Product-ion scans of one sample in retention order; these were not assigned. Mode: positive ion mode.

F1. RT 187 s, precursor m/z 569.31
72.12 ... 80; 122.58 ... 82; 184.89 ... 108; 188.79 ... 67; 226.16 ... 82; 226.95 ... 203; 268.29 ... 91; 283.26 ... 79; 297.02 ... 64; 332.26 ... 86; 439.33 ... 73; 453.10 ... 64; 472.12 ... 71; 538.31 ... 85; 566.52 ... 70; 568.98 ... 65; 569.31 ... 1000; 569.58 ... 82

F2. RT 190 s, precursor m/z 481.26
46.84 ... 89; 89.20 ... 86; 149.02 ... 77; 194.21 ... 72; 223.23 ... 83; 232.84 ... 81; 254.10 ... 77; 347.78 ... 76; 413.14 ... 76; 416.25 ... 76; 428.22 ... 76; 429.56 ... 80; 441.29 ... 84; 443.81 ... 81; 465.84 ... 96; 479.25 ... 89; 481.26 ... 1000; 481.36 ... 103

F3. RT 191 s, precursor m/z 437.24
109.10 ... 80; 121.10 ... 65; 158.95 ... 135; 160.95 ... 143; 168.95 ... 110; 170.95 ... 73; 172.10 ... 92; 184.89 ... 116; 199.95 ... 88; 208.04 ... 80; 210.19 ... 79; 218.87 ... 67; 222.23 ... 67; 240.08 ... 66; 247.09 ... 70; 390.31 ... 69; 435.22 ... 71; 437.23 ... 1000

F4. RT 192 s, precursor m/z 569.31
115.99 ... 141; 161.02 ... 141; 172.10 ... 160; 180.30 ... 134; 203.07 ... 171; 226.95 ... 297; 255.09 ... 136; 314.86 ... 165; 343.28 ... 154; 404.06 ... 149; 459.40 ... 130; 461.30 ... 139; 566.56 ... 193; 566.62 ... 229; 567.34 ... 147; 567.52 ... 210; 567.56 ... 203; 569.31 ... 1000

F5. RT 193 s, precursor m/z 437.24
152.95 ... 61; 155.15 ... 62; 158.96 ... 169; 159.00 ... 66; 168.95 ... 161; 171.10 ... 59; 184.89 ... 109; 213.03 ... 64; 221.11 ... 64; 235.14 ... 81; 243.21 ... 60; 252.87 ... 61; 283.80 ... 85; 369.55 ... 59; 389.34 ... 59; 394.29 ... 61; 436.85 ... 72; 437.23 ... 1000

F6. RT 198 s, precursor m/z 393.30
108.85 ... 99; 116.97 ... 115; 171.00 ... 163; 173.01 ... 158; 175.02 ... 99; 184.98 ... 185; 185.01 ... 96; 189.00 ... 107; 199.02 ... 96; 229.08 ... 99; 260.14 ... 112; 266.10 ... 124; 285.18 ... 96; 313.16 ... 139; 331.18 ... 136; 349.30 ... 103; 393.21 ... 1000; 393.30 ... 127

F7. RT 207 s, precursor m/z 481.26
130.08 ... 73; 146.03 ... 83; 158.08 ... 84; 170.08 ... 72; 174.99 ... 73; 181.01 ... 76; 236.89 ... 75; 241.06 ... 96; 250.87 ... 81; 254.11 ... 92; 257.08 ... 87; 294.92 ... 72; 308.88 ... 76; 349.99 ... 75; 430.02 ... 85; 461.44 ... 81; 481.26 ... 1000; 481.32 ... 80

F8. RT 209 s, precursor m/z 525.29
172.10 ... 100; 202.02 ... 100; 209.01 ... 95; 218.92 ... 95; 219.03 ... 108; 277.25 ... 90; 283.17 ... 97; 283.27 ... 101; 310.83 ... 92; 314.80 ... 94; 350.79 ... 116; 507.42 ... 100; 522.59 ... 166; 522.63 ... 108; 523.61 ... 242; 525.29 ... 1000; 525.36 ... 157; 525.65 ... 128

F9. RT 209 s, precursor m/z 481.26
77.74 ... 115; 184.89 ... 83; 192.95 ... 104; 197.03 ... 85; 239.12 ... 118; 322.25 ... 79; 322.82 ... 86; 323.15 ... 83; 327.08 ... 100; 344.89 ... 80; 354.09 ... 88; 360.20 ... 83; 371.16 ... 113; 372.80 ... 80; 377.32 ... 82; 404.89 ... 85; 441.23 ... 83; 481.26 ... 1000

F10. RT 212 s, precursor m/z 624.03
393.97 ... 51; 413.98 ... 30; 415.97 ... 27; 455.98 ... 35; 475.99 ... 44; 477.99 ... 90; 540.01 ... 141; 541.01 ... 23; 558.02 ... 55; 622.03 ... 1000; 624.04 ... 37

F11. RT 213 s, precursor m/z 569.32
147.01 ... 129; 158.97 ... 115; 164.92 ... 120; 170.97 ... 113; 183.80 ... 107; 203.08 ... 122; 235.01 ... 116; 267.63 ... 150; 267.94 ... 109; 272.06 ... 109; 301.18 ... 123; 306.88 ... 111; 317.10 ... 109; 330.87 ... 107; 355.15 ... 102; 421.22 ... 111; 569.32 ... 1000; 569.70 ... 109

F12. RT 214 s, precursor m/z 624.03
125.99 ... 22; 331.96 ... 35; 351.96 ... 28; 393.97 ... 55; 413.98 ... 30; 415.97 ... 32; 455.99 ... 35; 475.99 ... 41; 477.99 ... 78; 540.01 ... 141; 541.01 ... 22; 558.01 ... 42; 622.03 ... 1000; 624.04 ... 23

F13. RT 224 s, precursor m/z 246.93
58.74 ... 92; 66.27 ... 94; 121.97 ... 105; 122.99 ... 104; 152.89 ... 143; 153.00 ... 113; 153.90 ... 1000; 154.90 ... 132; 159.03 ... 94; 168.92 ... 706; 169.87 ... 108; 170.92 ... 234; 171.90 ... 438; 173.90 ... 265; 176.12 ... 97; 186.93 ... 293; 188.93 ... 281; 204.94 ... 145

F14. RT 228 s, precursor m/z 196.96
98.06 ... 99; 98.90 ... 99; 102.94 ... 102; 119.98 ... 99; 120.94 ... 92; 126.98 ... 92; 133.07 ... 95; 134.96 ... 1000; 136.96 ... 149; 140.93 ... 98; 149.97 ... 99; 150.95 ... 113; 152.97 ... 186; 154.08 ... 98; 154.97 ... 170; 161.06 ... 127; 164.94 ... 102; 165.88 ... 106

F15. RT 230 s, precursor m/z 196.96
53.33 ... 87; 102.93 ... 181; 103.95 ... 78; 108.96 ... 78; 112.92 ... 139; 119.93 ... 94; 126.97 ... 86; 128.05 ... 89; 130.92 ... 118; 134.96 ... 1000; 147.88 ... 82; 150.95 ... 104; 152.97 ... 113; 153.95 ... 154; 155.93 ... 80; 169.08 ... 98; 183.90 ... 91; 196.96 ... 89

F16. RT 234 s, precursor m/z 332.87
129.86 ... 144; 133.96 ... 143; 134.96 ... 1000; 152.97 ... 157; 163.88 ... 138; 172.10 ... 204; 174.88 ... 196; 176.91 ... 501; 177.88 ... 164; 177.91 ... 180; 178.91 ... 233; 178.94 ... 599; 194.92 ... 146; 196.92 ... 157; 204.88 ... 135; 206.87 ... 164; 210.87 ... 146; 246.88 ... 186

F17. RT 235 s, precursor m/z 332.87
134.96 ... 1000; 142.95 ... 128; 150.95 ... 196; 172.10 ... 167; 176.91 ... 443; 176.95 ... 131; 178.91 ... 139; 178.95 ... 349; 179.97 ... 119; 181.89 ... 146; 182.89 ... 131; 194.92 ... 172; 196.92 ... 128; 196.95 ... 230; 226.90 ... 99; 232.92 ... 169; 244.89 ... 104; 250.94 ... 109

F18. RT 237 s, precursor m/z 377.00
118.94 ... 159; 134.96 ... 1000; 135.96 ... 281; 136.96 ... 226; 142.95 ... 185; 144.95 ... 363; 146.94 ... 184; 150.95 ... 215; 152.97 ... 170; 178.95 ... 471; 186.94 ... 136; 188.94 ... 201; 190.94 ... 121; 196.96 ... 254; 212.86 ... 124; 230.87 ... 251; 258.93 ... 191; 294.88 ... 131

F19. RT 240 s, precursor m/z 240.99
53.67 ... 72; 57.78 ... 74; 60.25 ... 64; 83.37 ... 84; 116.97 ... 108; 125.91 ... 94; 134.98 ... 79; 137.06 ... 65; 147.95 ... 91; 152.99 ... 72; 162.97 ... 1000; 164.97 ... 95; 178.91 ... 65; 180.94 ... 81; 180.98 ... 365; 181.99 ... 90; 196.92 ... 66; 199.00 ... 100

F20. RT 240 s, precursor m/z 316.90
134.96 ... 42; 134.98 ... 74; 146.94 ... 46; 150.95 ... 41; 162.97 ... 1000; 163.98 ... 48; 168.88 ... 51; 180.98 ... 426; 181.99 ... 41; 196.89 ... 45; 199.00 ... 130; 212.91 ... 65; 214.90 ... 57; 230.91 ... 42; 238.89 ... 53; 240.99 ... 57; 256.90 ... 56; 268.88 ... 42

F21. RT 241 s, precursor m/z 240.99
134.98 ... 120; 139.82 ... 54; 144.96 ... 48; 147.95 ... 46; 152.99 ... 130; 154.96 ... 69; 162.00 ... 45; 162.97 ... 1000; 163.98 ... 47; 164.89 ... 75; 164.97 ... 125; 178.91 ... 51; 178.96 ... 51; 180.98 ... 549; 181.01 ... 49; 181.99 ... 61; 182.98 ... 48; 219.61 ... 45

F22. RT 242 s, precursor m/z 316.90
118.95 ... 32; 118.98 ... 34; 134.98 ... 56; 147.95 ... 29; 152.97 ... 25; 158.09 ... 26; 162.97 ... 1000; 163.97 ... 50; 176.91 ... 33; 180.91 ... 34; 180.99 ... 441; 194.89 ... 45; 196.89 ... 29; 199.00 ... 103; 212.91 ... 38; 234.98 ... 24; 238.88 ... 44; 240.99 ... 86

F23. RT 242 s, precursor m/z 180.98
94.20 ... 121; 95.98 ... 199; 97.97 ... 1000; 98.96 ... 115; 99.93 ... 177; 100.93 ... 219; 113.96 ... 613; 118.95 ... 188; 121.95 ... 112; 123.99 ... 141; 132.94 ... 124; 134.82 ... 119; 134.96 ... 416; 136.95 ... 188; 141.96 ... 241; 153.93 ... 138; 153.97 ... 121; 172.02 ... 119

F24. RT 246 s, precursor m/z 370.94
101.06 ... 235; 129.05 ... 188; 134.96 ... 243; 146.99 ... 241; 178.95 ... 291; 186.92 ... 274; 196.96 ... 241; 214.92 ... 1000; 222.95 ... 246; 225.89 ... 229; 232.93 ... 334; 233.93 ... 235; 250.94 ... 274; 254.94 ... 175; 288.50 ... 299; 307.49 ... 205; 319.71 ... 157; 371.27 ... 166

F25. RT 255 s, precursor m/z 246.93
70.32 ... 109; 90.90 ... 138; 98.06 ... 159; 125.00 ... 118; 153.89 ... 1000; 155.89 ... 193; 161.09 ... 99; 162.97 ... 139; 168.92 ... 575; 168.99 ... 114; 169.91 ... 117; 170.92 ... 281; 171.91 ... 325; 173.91 ... 156; 184.09 ... 115; 186.93 ... 420; 186.96 ... 123; 188.92 ... 138

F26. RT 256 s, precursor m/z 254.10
101.92 ... 70; 130.98 ... 59; 132.96 ... 199; 133.96 ... 97; 134.54 ... 58; 134.96 ... 1000; 136.94 ... 55; 150.95 ... 123; 152.97 ... 158; 160.89 ... 56; 161.89 ... 186; 163.89 ... 73; 168.96 ... 78; 172.10 ... 63; 176.91 ... 149; 178.94 ... 179; 196.92 ... 57; 196.96 ... 156

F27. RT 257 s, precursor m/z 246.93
90.90 ... 328; 92.90 ... 149; 97.33 ... 120; 131.04 ... 122; 134.96 ... 132; 152.90 ... 155; 153.90 ... 1000; 155.89 ... 265; 159.01 ... 187; 168.92 ... 823; 169.00 ... 132; 170.91 ... 414; 171.91 ... 630; 172.91 ... 146; 173.90 ... 214; 186.93 ... 659; 188.92 ... 436; 203.03 ... 135

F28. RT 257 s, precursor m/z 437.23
50.88 ... 126; 113.97 ... 121; 136.96 ... 122; 139.01 ... 203; 150.95 ... 167; 152.95 ... 174; 168.92 ... 164; 170.96 ... 271; 180.98 ... 246; 218.92 ... 135; 238.89 ... 132; 240.99 ... 183; 256.89 ... 121; 298.90 ... 134; 318.46 ... 116; 325.47 ... 122; 339.50 ... 144; 437.24 ... 1000

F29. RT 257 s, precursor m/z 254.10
102.93 ... 65; 115.88 ... 59; 132.96 ... 164; 133.96 ... 78; 134.96 ... 1000; 150.95 ... 118; 152.97 ... 166; 155.89 ... 64; 158.96 ... 64; 159.00 ... 68; 160.88 ... 84; 161.89 ... 187; 163.88 ... 104; 176.91 ... 155; 178.91 ... 112; 178.95 ... 206; 194.92 ... 63; 196.92 ... 78

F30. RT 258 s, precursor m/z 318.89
118.73 ... 21; 134.98 ... 24; 162.97 ... 1000; 163.98 ... 51; 164.97 ... 73; 180.98 ... 558; 181.01 ... 23; 181.99 ... 24; 182.98 ... 24; 199.00 ... 134; 240.99 ... 73; 256.89 ... 22

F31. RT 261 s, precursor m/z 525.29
171.06 ... 117; 172.10 ... 128; 176.95 ... 124; 178.95 ... 124; 205.84 ... 116; 239.11 ... 124; 260.87 ... 128; 278.84 ... 119; 303.85 ... 121; 313.20 ... 140; 326.96 ... 114; 334.87 ... 130; 343.90 ... 116; 366.83 ... 121; 370.78 ... 117; 372.88 ... 119; 373.21 ... 226; 525.29 ... 1000

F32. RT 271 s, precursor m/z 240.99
113.99 ... 88; 116.98 ... 103; 124.04 ... 98; 131.97 ... 88; 134.09 ... 87; 134.98 ... 87; 143.44 ... 115; 144.26 ... 109; 150.95 ... 209; 160.97 ... 94; 162.97 ... 1000; 163.95 ... 92; 175.00 ... 91; 176.88 ... 94; 180.99 ... 351; 181.99 ... 112; 199.00 ... 158; 222.14 ... 106

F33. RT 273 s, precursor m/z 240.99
47.49 ... 76; 97.98 ... 70; 102.93 ... 167; 110.07 ... 114; 116.97 ... 122; 124.52 ... 74; 134.96 ... 107; 151.03 ... 79; 153.90 ... 69; 158.09 ... 116; 162.97 ... 1000; 163.97 ... 100; 165.89 ... 74; 168.96 ... 112; 175.96 ... 68; 180.99 ... 207; 198.99 ... 100; 224.86 ... 69

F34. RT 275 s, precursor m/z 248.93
87.00 ... 114; 123.26 ... 110; 125.00 ... 117; 134.96 ... 132; 140.99 ... 129; 143.00 ... 164; 150.95 ... 172; 153.90 ... 1000; 155.89 ... 515; 159.01 ... 141; 162.98 ... 163; 168.92 ... 465; 170.91 ... 449; 171.91 ... 411; 173.91 ... 235; 186.93 ... 344; 188.93 ... 288; 195.47 ... 112

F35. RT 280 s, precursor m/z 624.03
331.95 ... 29; 393.97 ... 46; 413.98 ... 23; 415.97 ... 27; 455.99 ... 31; 475.99 ... 47; 477.99 ... 62; 540.01 ... 135; 558.01 ... 65; 622.03 ... 1000; 624.03 ... 31

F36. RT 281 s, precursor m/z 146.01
81.83 ... 132; 92.50 ... 115; 99.49 ... 129; 103.96 ... 369; 105.96 ... 115; 108.49 ... 196; 116.48 ... 255; 116.91 ... 331; 116.98 ... 122; 117.51 ... 127; 118.93 ... 143; 121.97 ... 1000; 123.96 ... 217; 131.96 ... 188; 133.91 ... 181; 133.96 ... 242; 134.92 ... 717; 146.06 ... 119

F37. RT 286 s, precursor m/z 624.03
289.94 ... 26; 331.95 ... 25; 393.97 ... 46; 413.98 ... 27; 415.97 ... 26; 455.99 ... 42; 475.99 ... 49; 477.99 ... 59; 540.01 ... 134; 541.01 ... 30; 558.02 ... 44; 622.03 ... 1000; 624.03 ... 31

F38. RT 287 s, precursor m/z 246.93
46.21 ... 117; 90.90 ... 156; 105.00 ... 119; 117.92 ... 154; 143.01 ... 121; 152.88 ... 142; 153.89 ... 1000; 154.08 ... 174; 155.90 ... 293; 168.92 ... 983; 168.96 ... 119; 168.99 ... 122; 169.92 ... 126; 170.92 ... 270; 171.90 ... 389; 173.90 ... 172; 186.93 ... 571; 188.92 ... 203

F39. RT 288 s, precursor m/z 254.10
52.16 ... 41; 112.08 ... 34; 119.93 ... 36; 120.94 ... 34; 125.07 ... 35; 132.94 ... 45; 132.96 ... 109; 134.96 ... 1000; 150.92 ... 34; 150.95 ... 48; 150.97 ... 38; 152.97 ... 112; 155.98 ... 34; 168.96 ... 53; 172.10 ... 92; 172.96 ... 37; 178.95 ... 91; 196.96 ... 89

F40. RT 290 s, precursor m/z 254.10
57.65 ... 59; 58.07 ... 51; 72.55 ... 57; 90.33 ... 55; 102.93 ... 138; 118.86 ... 63; 119.93 ... 107; 132.96 ... 157; 134.96 ... 1000; 148.95 ... 52; 150.95 ... 99; 152.97 ... 243; 159.04 ... 54; 168.96 ... 85; 172.10 ... 83; 178.95 ... 224; 194.96 ... 56; 196.96 ... 58

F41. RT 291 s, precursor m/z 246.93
54.91 ... 102; 116.01 ... 111; 123.01 ... 219; 134.98 ... 171; 153.89 ... 1000; 154.08 ... 121; 155.89 ... 384; 159.01 ... 153; 168.92 ... 647; 169.91 ... 193; 170.92 ... 165; 171.90 ... 405; 173.10 ... 103; 173.90 ... 150; 184.94 ... 103; 185.01 ... 139; 186.93 ... 553; 204.94 ... 109

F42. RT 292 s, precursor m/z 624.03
311.95 ... 22; 331.95 ... 33; 393.97 ... 42; 413.98 ... 23; 415.97 ... 22; 455.99 ... 35; 475.99 ... 45; 477.99 ... 61; 540.01 ... 146; 541.01 ... 23; 558.02 ... 49; 622.03 ... 1000; 624.03 ... 31

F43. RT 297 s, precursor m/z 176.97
90.48 ... 250; 97.04 ... 85; 97.99 ... 98; 99.49 ... 595; 100.49 ... 168; 101.01 ... 201; 102.95 ... 105; 107.00 ... 240; 108.00 ... 94; 108.49 ... 1000; 109.00 ... 239; 109.49 ... 89; 116.01 ... 549; 117.50 ... 680; 118.00 ... 130; 118.50 ... 156; 137.50 ... 144; 146.01 ... 210

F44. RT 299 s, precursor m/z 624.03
393.97 ... 37; 413.98 ... 21; 415.97 ... 25; 455.99 ... 42; 475.99 ... 26; 477.99 ... 47; 540.01 ... 120; 558.02 ... 52; 622.03 ... 1000; 624.03 ... 28

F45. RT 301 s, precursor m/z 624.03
393.97 ... 31; 413.98 ... 36; 415.97 ... 29; 455.99 ... 29; 475.99 ... 39; 477.99 ... 68; 540.01 ... 155; 558.01 ... 42; 622.03 ... 1000; 624.03 ... 31

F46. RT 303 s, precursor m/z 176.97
90.48 ... 323; 94.66 ... 110; 99.49 ... 401; 100.00 ... 112; 100.49 ... 205; 101.00 ... 224; 101.49 ... 112; 107.00 ... 215; 107.50 ... 106; 108.49 ... 1000; 108.99 ... 112; 109.49 ... 321; 116.01 ... 792; 116.51 ... 116; 117.50 ... 729; 125.01 ... 193; 125.51 ... 107; 129.49 ... 166

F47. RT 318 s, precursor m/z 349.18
137.03 ... 100; 139.27 ... 114; 142.08 ... 110; 146.95 ... 190; 148.95 ... 149; 156.90 ... 109; 197.09 ... 149; 208.97 ... 117; 212.09 ... 110; 212.90 ... 102; 222.07 ... 98; 237.63 ... 124; 240.90 ... 97; 261.83 ... 100; 263.94 ... 170; 265.20 ... 104; 349.18 ... 1000; 349.29 ... 100

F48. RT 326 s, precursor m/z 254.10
60.45 ... 124; 75.53 ... 114; 120.95 ... 107; 132.94 ... 144; 132.96 ... 107; 134.96 ... 1000; 151.97 ... 117; 152.97 ... 272; 161.89 ... 167; 163.89 ... 150; 172.10 ... 238; 176.91 ... 199; 176.99 ... 122; 178.91 ... 144; 178.95 ... 275; 195.00 ... 114; 196.92 ... 161; 196.96 ... 114

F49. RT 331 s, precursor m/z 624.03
291.94 ... 24; 331.96 ... 21; 393.97 ... 35; 413.98 ... 22; 455.99 ... 33; 475.99 ... 30; 477.99 ... 51; 540.01 ... 153; 541.01 ... 26; 558.02 ... 46; 622.03 ... 1000

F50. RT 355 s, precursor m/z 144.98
47.84 ... 76; 62.44 ... 78; 71.59 ... 91; 75.56 ... 79; 103.96 ... 611; 105.96 ... 275; 112.95 ... 79; 115.48 ... 99; 116.48 ... 88; 116.80 ... 78; 116.92 ... 81; 121.97 ... 1000; 121.99 ... 117; 122.93 ... 93; 123.96 ... 646; 125.01 ... 126; 131.96 ... 470; 133.96 ... 128

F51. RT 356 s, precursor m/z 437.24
98.43 ... 94; 130.09 ... 83; 152.95 ... 161; 154.98 ... 82; 155.08 ... 83; 156.99 ... 83; 171.05 ... 88; 186.96 ... 82; 221.46 ... 89; 229.38 ... 99; 248.08 ... 87; 266.12 ... 86; 279.52 ... 92; 284.94 ... 87; 300.46 ... 87; 304.46 ... 92; 305.46 ... 88; 437.24 ... 1000

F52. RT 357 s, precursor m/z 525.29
124.28 ... 80; 142.16 ... 63; 152.07 ... 62; 154.98 ... 70; 157.11 ... 66; 162.98 ... 107; 170.96 ... 67; 172.10 ... 78; 184.11 ... 71; 276.05 ... 88; 277.34 ... 69; 321.92 ... 65; 354.79 ... 65; 357.03 ... 63; 363.05 ... 64; 387.20 ... 71; 391.12 ... 81; 525.29 ... 1000

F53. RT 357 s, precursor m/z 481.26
81.46 ... 89; 130.02 ... 75; 162.97 ... 83; 163.98 ... 91; 229.07 ... 82; 270.83 ... 89; 275.03 ... 83; 282.20 ... 86; 299.93 ... 86; 323.23 ... 75; 339.53 ... 92; 341.24 ... 80; 371.53 ... 106; 384.85 ... 76; 401.25 ... 78; 464.27 ... 78; 479.15 ... 92; 481.26 ... 1000

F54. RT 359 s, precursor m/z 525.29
86.33 ... 89; 96.98 ... 98; 154.06 ... 91; 168.92 ... 115; 170.09 ... 100; 170.96 ... 91; 212.08 ... 94; 221.03 ... 113; 251.15 ... 94; 252.97 ... 121; 254.10 ... 147; 291.16 ... 97; 295.18 ... 88; 334.08 ... 91; 340.14 ... 95; 373.22 ... 115; 525.29 ... 1000; 525.38 ... 112

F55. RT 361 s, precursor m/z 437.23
119.94 ... 100; 145.07 ... 135; 156.49 ... 129; 164.98 ... 113; 172.10 ... 99; 209.13 ... 105; 222.89 ... 105; 257.16 ... 114; 311.82 ... 99; 319.14 ... 161; 319.46 ... 119; 320.14 ... 198; 329.51 ... 100; 347.50 ... 100; 376.09 ... 114; 384.01 ... 122; 397.94 ... 108; 437.23 ... 1000

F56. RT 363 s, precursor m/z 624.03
352.94 ... 24; 393.97 ... 57; 413.98 ... 26; 415.97 ... 23; 455.99 ... 23; 475.99 ... 38; 477.99 ... 60; 540.00 ... 152; 541.01 ... 30; 558.01 ... 38; 622.03 ... 1000; 622.11 ... 29; 624.03 ... 33

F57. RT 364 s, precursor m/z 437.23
111.08 ... 96; 152.95 ... 358; 162.97 ... 99; 172.11 ... 110; 222.90 ... 196; 226.93 ... 102; 254.11 ... 123; 287.94 ... 98; 288.93 ... 104; 288.96 ... 96; 295.65 ... 98; 297.50 ... 98; 307.46 ... 104; 336.18 ... 101; 343.16 ... 107; 376.25 ... 98; 437.19 ... 153; 437.24 ... 1000

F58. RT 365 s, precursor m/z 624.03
331.95 ... 24; 351.96 ... 20; 393.97 ... 20; 413.98 ... 36; 415.97 ... 31; 455.99 ... 36; 475.99 ... 44; 477.99 ... 67; 540.00 ... 165; 541.01 ... 29; 558.02 ... 38; 622.03 ... 1000; 624.03 ... 37

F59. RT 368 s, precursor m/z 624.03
331.96 ... 30; 393.97 ... 63; 413.98 ... 25; 415.97 ... 35; 455.99 ... 39; 475.99 ... 38; 477.99 ... 70; 540.00 ... 147; 541.01 ... 32; 558.01 ... 70; 622.03 ... 1000; 624.03 ... 32

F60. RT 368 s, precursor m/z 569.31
152.94 ... 146; 176.89 ... 112; 186.92 ... 121; 221.15 ... 126; 236.98 ... 117; 266.98 ... 128; 273.15 ... 125; 289.11 ... 119; 291.13 ... 97; 295.09 ... 134; 309.89 ... 108; 314.86 ... 130; 355.27 ... 148; 394.84 ... 112; 427.19 ... 117; 469.07 ... 108; 567.31 ... 101; 569.31 ... 1000

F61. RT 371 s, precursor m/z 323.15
56.88 ... 96; 110.21 ... 83; 113.02 ... 78; 155.93 ... 81; 160.03 ... 88; 164.03 ... 88; 168.92 ... 156; 186.93 ... 105; 202.15 ... 86; 221.08 ... 83; 234.10 ... 78; 245.00 ... 97; 251.13 ... 155; 265.12 ... 79; 297.08 ... 81; 308.04 ... 94; 315.49 ... 86; 323.15 ... 1000

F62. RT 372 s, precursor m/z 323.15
72.32 ... 120; 158.95 ... 122; 162.97 ... 104; 168.92 ... 199; 177.13 ... 104; 182.56 ... 127; 186.93 ... 229; 201.02 ... 118; 201.08 ... 116; 228.19 ... 104; 234.91 ... 113; 243.06 ... 118; 244.00 ... 169; 247.12 ... 116; 251.13 ... 344; 252.10 ... 120; 323.15 ... 1000; 323.22 ... 109

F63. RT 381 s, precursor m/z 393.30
109.10 ... 111; 121.00 ... 100; 121.03 ... 113; 144.93 ... 98; 149.02 ... 116; 153.00 ... 101; 172.09 ... 115; 188.06 ... 103; 217.02 ... 136; 250.33 ... 105; 254.59 ... 140; 258.10 ... 118; 264.17 ... 110; 270.06 ... 101; 315.19 ... 128; 317.23 ... 101; 393.21 ... 1000; 393.29 ... 186

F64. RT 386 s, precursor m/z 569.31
128.07 ... 97; 142.95 ... 96; 169.10 ... 97; 172.10 ... 112; 243.98 ... 107; 293.20 ... 112; 297.21 ... 121; 307.18 ... 112; 350.95 ... 97; 367.17 ... 110; 390.16 ... 99; 396.25 ... 114; 447.75 ... 145; 470.76 ... 129; 513.29 ... 120; 540.33 ... 101; 552.34 ... 110; 569.31 ... 1000

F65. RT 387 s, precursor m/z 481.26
93.74 ... 57; 158.08 ... 109; 172.10 ... 106; 200.13 ... 66; 207.03 ... 57; 212.08 ... 63; 215.03 ... 70; 228.20 ... 59; 238.93 ... 61; 245.11 ... 73; 260.14 ... 57; 263.07 ... 81; 343.24 ... 57; 367.29 ... 69; 387.21 ... 68; 421.26 ... 77; 481.26 ... 1000; 481.33 ... 67

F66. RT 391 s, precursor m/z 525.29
148.99 ... 78; 169.12 ... 74; 177.06 ... 87; 197.13 ... 73; 212.09 ... 71; 238.04 ... 75; 242.89 ... 107; 243.10 ... 80; 253.07 ... 71; 301.19 ... 71; 314.86 ... 79; 320.23 ... 82; 463.34 ... 71; 481.19 ... 76; 522.60 ... 112; 523.61 ... 128; 525.29 ... 1000; 525.35 ... 90

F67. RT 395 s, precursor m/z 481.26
119.09 ... 59; 130.09 ... 69; 147.12 ... 68; 167.08 ... 59; 190.11 ... 75; 195.01 ... 59; 217.12 ... 78; 222.04 ... 60; 289.92 ... 63; 301.14 ... 65; 310.22 ... 64; 320.12 ... 64; 389.20 ... 74; 390.13 ... 78; 409.19 ... 114; 443.33 ... 64; 481.26 ... 1000; 481.37 ... 63

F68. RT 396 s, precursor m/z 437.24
133.00 ... 85; 140.00 ... 78; 147.12 ... 65; 157.09 ... 93; 158.09 ... 80; 160.02 ... 71; 160.95 ... 68; 185.01 ... 73; 202.67 ... 78; 270.10 ... 92; 279.23 ... 77; 297.10 ... 68; 302.15 ... 74; 304.01 ... 73; 353.18 ... 65; 392.84 ... 86; 437.24 ... 1000; 437.39 ... 81

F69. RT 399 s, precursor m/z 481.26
119.80 ... 63; 139.15 ... 58; 154.08 ... 65; 155.98 ... 72; 161.95 ... 59; 166.01 ... 60; 172.09 ... 160; 176.87 ... 57; 223.05 ... 71; 240.08 ... 54; 247.25 ... 69; 268.93 ... 61; 270.25 ... 60; 306.05 ... 68; 356.81 ... 61; 420.27 ... 58; 478.27 ... 66; 481.26 ... 1000

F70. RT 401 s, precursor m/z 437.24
57.39 ... 85; 134.06 ... 71; 137.97 ... 76; 145.11 ... 72; 157.02 ... 93; 162.94 ... 71; 163.15 ... 83; 182.17 ... 78; 184.89 ... 109; 188.04 ... 90; 190.01 ... 75; 197.02 ... 81; 262.47 ... 73; 267.94 ... 83; 346.16 ... 76; 357.17 ... 73; 389.29 ... 109; 437.24 ... 1000

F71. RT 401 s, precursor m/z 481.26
56.34 ... 69; 117.07 ... 68; 173.11 ... 70; 178.05 ... 68; 184.98 ... 74; 192.11 ... 77; 304.98 ... 69; 305.33 ... 70; 315.18 ... 69; 343.22 ... 68; 368.23 ... 90; 389.16 ... 92; 416.26 ... 70; 463.26 ... 70; 479.44 ... 88; 481.26 ... 1000; 481.32 ... 85; 481.46 ... 126

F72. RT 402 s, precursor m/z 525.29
104.01 ... 56; 172.10 ... 81; 184.94 ... 61; 185.12 ... 56; 226.07 ... 60; 245.07 ... 63; 254.10 ... 60; 271.08 ... 58; 301.15 ... 82; 329.17 ... 57; 360.02 ... 57; 381.23 ... 57; 441.80 ... 71; 448.43 ... 58; 506.53 ... 59; 522.59 ... 148; 523.60 ... 310; 525.29 ... 1000

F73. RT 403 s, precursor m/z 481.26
124.12 ... 85; 171.12 ... 106; 172.10 ... 128; 175.15 ... 86; 182.11 ... 80; 198.02 ... 84; 202.14 ... 106; 206.06 ... 80; 230.93 ... 80; 255.03 ... 79; 268.13 ... 89; 275.12 ... 98; 321.24 ... 156; 343.22 ... 165; 415.03 ... 84; 479.30 ... 160; 481.26 ... 1000; 481.34 ... 145

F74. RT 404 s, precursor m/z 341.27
46.36 ... 98; 109.11 ... 110; 121.11 ... 100; 125.06 ... 125; 139.12 ... 112; 139.13 ... 100; 156.10 ... 115; 159.09 ... 97; 162.01 ... 125; 173.13 ... 112; 191.08 ... 112; 231.05 ... 110; 240.23 ... 108; 257.19 ... 110; 299.05 ... 113; 320.70 ... 97; 341.27 ... 1000; 341.36 ... 182

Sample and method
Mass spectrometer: maXis
This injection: run type: blank
Title: Cave Bacteria Metabolic Profiling
